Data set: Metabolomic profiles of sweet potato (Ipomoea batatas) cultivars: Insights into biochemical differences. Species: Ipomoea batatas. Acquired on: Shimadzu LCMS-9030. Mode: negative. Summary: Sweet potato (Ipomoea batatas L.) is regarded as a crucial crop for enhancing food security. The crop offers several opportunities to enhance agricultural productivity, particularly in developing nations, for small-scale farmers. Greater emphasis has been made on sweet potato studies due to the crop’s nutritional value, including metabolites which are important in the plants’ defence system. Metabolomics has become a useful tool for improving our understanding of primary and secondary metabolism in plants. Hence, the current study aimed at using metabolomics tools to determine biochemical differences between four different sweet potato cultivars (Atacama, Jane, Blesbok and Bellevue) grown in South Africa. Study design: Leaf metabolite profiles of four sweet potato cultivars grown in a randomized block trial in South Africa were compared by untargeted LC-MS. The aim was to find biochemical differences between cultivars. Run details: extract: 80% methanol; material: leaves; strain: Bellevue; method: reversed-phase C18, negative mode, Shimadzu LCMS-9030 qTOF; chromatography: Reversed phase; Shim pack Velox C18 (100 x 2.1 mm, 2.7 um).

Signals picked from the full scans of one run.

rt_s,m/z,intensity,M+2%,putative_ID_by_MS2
438,396.1173,5.7e3,42,
438,638.3660,9.4e3,-,
438,425.1488,5.7e3,-,
439,377.1432,2.4e4,14,
439,595.4354,4.7e3,-,
440,566.3479,3.8e3,-,
440,809.4999,1.2e4,-,
440,579.1399,3.9e3,-,
441,647.2735,1.0e4,-,
441,811.4997,5.6e3,-,
442,819.5287,4.6e4,-,
442,579.1692,3.7e3,-,
442,439.2475,3.5e3,-,
442,579.4472,3.8e3,-,
443,579.4311,4.3e3,-,
443,544.2671,5.1e3,-,
443,433.2369,2.8e4,6,
443,445.3864,3.9e3,-,
444,476.2793,1.1e5,5,C23H43NO7P-
444,507.2739,1.1e4,8,
445,293.1795,3.8e3,-,
446,605.2422,4.2e3,-,
447,277.1539,1.2e4,-,
447,913.4640,6.8e3,-,
447,949.4855,4.0e3,21,
447,448.2458,4.3e3,-,
447,476.4115,3.7e3,-,
447,891.4817,1.2e4,18,C44H77O14P2-
447,581.1840,7.7e3,-,
448,445.2371,4.9e5,6,C22H38O7P-
448,445.7280,3.9e3,-,
448,546.1650,1.3e4,-,
448,576.2049,6.2e3,-,
448,445.7860,3.6e3,-,
448,476.4019,3.6e3,-,
449,547.1653,4.8e3,-,
449,545.1626,3.4e4,-,
450,555.2857,2.3e5,-,C25H47O11S-
451,557.2875,2.5e4,-,
451,623.2732,5.9e3,-,C26H48NaO13S-
452,555.1793,6.0e3,-,
452,571.2902,5.5e3,-,LPI 16:0; C25H49O12P [M-H]-
453,445.8752,4.2e3,-,
454,407.2212,5.5e3,-,
454,555.4287,4.0e3,-,
456,581.2108,4.4e3,-,
456,325.1846,1.7e4,-,C18H29O3S-
456,513.2246,1.6e4,-,C23H39NaO9P-
456,379.1588,4.9e3,11,
456,398.1329,4.1e3,44,
457,514.2281,4.2e3,-,
457,555.1598,6.7e3,-,
459,446.3552,4.0e3,-,
459,445.3846,4.2e3,-,
460,481.2582,2.3e5,-,
460,949.4846,3.8e3,-,
460,409.2368,3.6e3,-,
460,549.2459,8.6e3,-,
461,446.3605,3.6e3,-,
462,452.2792,6.1e3,-,C21H43NO7P-
463,965.5395,3.5e3,-,
464,583.1982,5.5e3,-,
464,483.2737,1.8e5,5,
465,581.3015,1.3e5,12,C27H49O11S-
465,683.4674,4.3e3,-,C38H69O8P [M-H]-
466,597.3060,1.0e4,-,LPI 18:1; C27H51O12P [M-H]-
466,584.3052,4.2e3,-,
467,481.3907,4.7e3,-,
468,551.2611,7.3e3,-,
469,649.2891,5.1e3,-,
469,547.3055,3.6e4,-,
469,594.3976,3.7e3,-,
469,355.1587,5.8e3,11,
469,483.4072,4.8e3,-,
471,516.2438,5.0e3,-,
471,581.1781,4.6e3,-,
472,515.2403,1.7e4,-,
473,447.6986,4.2e3,-,
474,448.4131,3.5e3,-,
474,448.6659,3.5e3,-,
474,447.4667,4.1e3,-,
475,280.1722,3.9e3,-,
475,917.4953,1.2e4,-,
475,448.1402,3.9e3,-,
476,478.2948,9.7e3,-,C23H45NO7P-
476,918.4988,6.5e3,9,
476,450.2625,5.6e3,-,
476,447.7261,5.5e3,-,
476,447.4425,5.8e3,-,
476,447.5586,5.6e3,-,
476,960.6010,7.2e3,-,
477,447.5933,4.2e3,-,
477,448.2561,2.2e5,-,
477,959.5977,1.4e4,-,
477,448.7410,3.6e3,-,
477,447.4165,7.8e3,-,
477,448.0402,4.0e3,-,
477,447.8703,3.9e3,-,
478,837.4852,5.4e3,-,
478,447.9659,4.4e3,-,
